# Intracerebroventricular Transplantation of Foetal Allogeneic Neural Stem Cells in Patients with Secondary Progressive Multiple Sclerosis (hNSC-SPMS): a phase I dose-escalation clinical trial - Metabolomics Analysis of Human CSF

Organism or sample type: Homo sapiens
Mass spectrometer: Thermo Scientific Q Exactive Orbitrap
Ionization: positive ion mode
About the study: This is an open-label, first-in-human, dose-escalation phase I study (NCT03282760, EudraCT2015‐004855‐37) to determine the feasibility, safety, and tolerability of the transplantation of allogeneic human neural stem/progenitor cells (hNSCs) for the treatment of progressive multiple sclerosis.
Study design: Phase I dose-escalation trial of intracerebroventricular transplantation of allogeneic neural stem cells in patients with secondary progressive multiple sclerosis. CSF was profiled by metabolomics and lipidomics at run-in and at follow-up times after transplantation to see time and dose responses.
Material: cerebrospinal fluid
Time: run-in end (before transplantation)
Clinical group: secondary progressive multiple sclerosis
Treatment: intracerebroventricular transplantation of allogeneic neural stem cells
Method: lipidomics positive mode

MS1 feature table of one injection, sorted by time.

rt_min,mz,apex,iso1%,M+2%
1.19,334.1156,1.2e5,-,-
1.19,254.0139,1.1e5,-,-
1.19,247.0118,9.0e4,-,-
1.19,291.0558,7.7e4,-,-
1.19,327.2528,7.3e4,-,-
1.19,253.1454,7.0e4,-,-
1.19,392.3134,4.2e4,-,-
1.19,338.3414,3.7e4,-,-
1.19,670.2425,3.6e4,-,-
1.19,137.7190,3.6e4,-,-
1.19,596.2230,3.4e4,-,-
1.21,415.0868,2.7e5,-,-
1.21,284.0291,2.7e5,-,-
1.21,375.0936,2.6e5,-,-
1.21,329.1263,2.5e5,-,-
1.21,284.0467,2.4e5,-,-
1.21,212.0807,2.4e5,-,-
1.21,179.8771,2.4e5,-,-
1.21,140.0018,2.4e5,-,-
1.21,317.0894,2.2e5,-,-
1.21,230.9981,2.2e5,-,-
1.21,266.9979,2.1e5,-,-
1.21,331.1055,2.1e5,-,-
1.21,333.1185,2.1e5,-,-
1.21,343.0891,2.0e5,-,-
1.21,286.0991,1.9e5,-,-
1.21,267.0341,1.9e5,-,-
1.21,373.0810,1.9e5,-,-
1.21,397.0832,1.9e5,34,23
1.21,153.0033,1.8e5,-,-
1.21,208.0310,1.8e5,-,-
1.21,194.0298,1.7e5,-,-
1.21,192.0911,1.6e5,-,-
1.21,287.0966,1.6e5,-,-
1.21,192.9796,1.6e5,-,-
1.21,170.0341,1.5e5,-,-
1.21,253.0160,1.5e5,-,-
1.21,153.0208,1.5e5,-,-
1.21,303.0551,1.5e5,-,-
1.21,253.9964,1.4e5,-,-
1.21,193.0502,1.3e5,-,-
1.21,133.0133,1.3e5,-,-
1.21,177.1254,1.3e5,-,-
1.21,308.0253,1.2e5,-,-
1.21,270.0677,1.2e5,-,-
1.21,433.0623,1.0e5,-,-
1.21,289.0759,1.0e5,-,-
1.21,171.0314,1.0e5,-,-
1.21,271.0653,9.0e4,-,-
1.21,290.0584,8.5e4,-,-
1.21,449.0499,8.3e4,-,-
1.21,255.1076,7.9e4,-,-
1.21,487.0793,7.9e4,-,-
1.21,268.0888,7.3e4,-,-
1.21,298.2740,6.8e4,-,-
1.21,134.6394,6.5e4,-,-
1.21,272.0477,6.3e4,-,-
1.21,438.6132,6.1e4,-,-
1.21,286.0090,6.0e4,-,-
1.21,345.1022,5.8e4,-,-
1.21,208.0398,5.7e4,-,-
1.21,447.1643,5.6e4,-,-
1.21,237.0791,5.6e4,-,-
1.21,345.0670,5.3e4,-,-
1.21,396.0699,5.2e4,-,-
1.21,273.0448,4.8e4,-,-
1.21,308.1162,4.7e4,-,-
1.21,374.0798,4.0e4,-,-
1.21,286.0784,3.9e4,-,-
1.21,176.9835,3.5e4,-,-
1.21,419.0651,3.4e4,-,-
1.23,435.0548,2.8e5,27,-
1.23,433.1375,2.6e5,32,-
1.23,542.3216,2.0e5,-,-
1.23,410.1135,1.6e5,-,-
1.23,361.0075,1.2e5,-,-
1.23,431.3477,9.6e4,-,-
1.23,473.0813,9.1e4,-,-
1.23,320.2560,8.3e4,-,-
1.23,382.0438,5.9e4,-,-
1.23,319.0551,3.1e4,-,-
1.25,373.2944,2.7e5,-,-
1.25,411.2502,1.7e5,27,-
1.25,390.3209,1.5e5,-,-
1.25,397.2925,1.2e5,-,-
1.25,339.2892,1.0e5,-,-
1.25,455.2535,8.9e4,-,-
1.25,356.3268,5.7e4,-,-
1.25,358.3030,5.6e4,-,-
1.25,397.2008,4.6e4,-,-
1.25,274.2739,4.3e4,-,-
1.25,288.2530,3.8e4,-,-
1.25,521.1360,3.5e4,-,-
1.25,163.0634,3.4e4,-,-
1.25,271.2263,3.2e4,-,-
1.25,177.0797,2.6e4,-,-
1.27,161.0658,2.0e5,-,-
1.27,326.0934,9.2e4,-,-
1.27,478.2921,8.6e4,-,-
1.27,195.1227,4.8e4,-,-
1.27,342.0712,4.8e4,-,-
1.27,327.0948,3.8e4,-,-
1.27,485.2729,3.5e4,-,-
1.27,331.0039,3.1e4,-,-
1.27,284.9722,3.1e4,-,-
1.29,244.1030,7.0e4,-,-
1.29,568.1912,5.0e4,-,-
1.29,596.2021,5.0e4,-,-
1.29,597.2004,4.0e4,-,-
1.29,202.1287,3.9e4,-,-
1.29,671.2176,3.4e4,-,-
1.29,264.1718,3.4e4,-,-
1.29,146.1175,2.6e4,-,-
1.29,471.2139,2.4e4,-,-
1.29,243.1189,2.4e4,-,-
1.31,303.0773,5.1e4,-,-
1.31,269.2472,5.1e4,-,-
1.31,202.0559,3.5e4,-,-
1.31,346.1257,3.5e4,-,-
1.31,486.9957,3.0e4,-,-
1.34,186.0793,2.3e5,-,-
1.34,367.0701,6.1e4,-,-
1.34,411.0098,4.8e4,-,-
1.34,249.1847,3.5e4,-,-
1.34,218.1064,3.5e4,-,-
1.34,230.2477,3.4e4,-,-
1.34,183.0115,3.2e4,-,-
1.34,140.9857,2.9e4,-,-
1.34,260.0803,2.3e4,-,-
1.34,156.1019,2.2e4,-,-
1.34,338.9674,1.7e4,-,-
1.36,546.3551,1.3e5,-,-
1.36,281.9517,2.6e4,-,-
1.36,279.1480,2.4e4,-,-
1.38,518.3216,2.3e5,-,-
1.38,185.0822,1.7e5,-,-
1.38,200.2008,6.3e4,-,-
1.38,486.0945,6.2e4,-,-
1.38,426.3688,3.7e4,-,-
1.38,361.1018,3.2e4,-,-
1.38,390.2977,3.2e4,-,-
1.38,148.1331,2.5e4,-,-
1.38,154.0974,2.4e4,-,-
1.40,296.2584,1.1e5,-,-
1.40,228.2321,6.4e4,-,-
1.40,279.2317,5.2e4,-,-
1.40,354.3111,3.8e4,-,-
1.40,368.3158,3.3e4,-,-
1.40,198.9890,3.3e4,-,-
1.40,265.1679,3.2e4,-,-
1.40,267.1715,2.7e4,-,-
1.40,483.1544,2.7e4,-,-
1.40,139.9878,2.5e4,-,-
1.40,187.0827,2.2e4,-,-
1.42,301.1406,1.1e5,-,-
1.42,539.1279,6.7e4,-,-
1.42,404.9929,5.4e4,-,-
1.42,209.0809,4.7e4,-,-
1.42,383.0473,3.3e4,-,-
1.42,403.2322,3.0e4,-,-
1.42,262.1495,2.7e4,-,-
1.44,561.1101,1.3e5,49,-
1.44,205.0858,7.6e4,-,-
1.44,350.3053,6.5e4,-,-
1.44,278.2477,5.4e4,-,-
1.44,527.3196,2.5e4,-,-
1.46,521.1180,1.5e5,50,-
1.46,447.0990,1.2e5,41,-
1.46,597.1805,1.1e5,-,-
1.46,487.0925,9.2e4,48,-
1.46,577.0840,7.1e4,-,-
1.46,322.9897,5.1e4,-,-
1.46,221.0870,4.3e4,-,-
1.46,461.2893,3.9e4,-,-
1.46,489.2248,2.5e4,-,-
1.49,303.2527,1.8e5,-,-
1.49,385.2431,1.8e5,-,-
1.49,618.1007,1.7e5,-,-
1.49,480.3078,8.9e4,-,-
1.49,263.1338,5.0e4,-,-
1.49,399.1773,4.6e4,-,-
1.49,228.1594,3.6e4,-,-
1.49,505.1775,3.4e4,-,-
1.49,204.1166,3.3e4,-,-
1.49,347.1213,2.7e4,-,-
1.49,206.1750,2.2e4,-,-
1.51,376.3182,1.5e5,-,-
1.51,669.2206,8.8e4,-,-
1.51,348.2889,5.4e4,-,-
1.51,198.2044,3.1e4,-,-
1.53,152.0232,1.6e5,-,-
1.53,253.0161,1.4e5,-,-
1.53,633.1506,1.2e5,-,-
1.53,325.0230,8.0e4,-,-
1.53,257.2109,4.6e4,-,-
1.53,169.1699,3.9e4,-,-
1.55,489.1452,2.7e5,-,-
1.55,243.0709,2.7e5,-,-
1.55,242.0727,2.5e5,-,-
1.55,303.0548,2.2e5,-,-
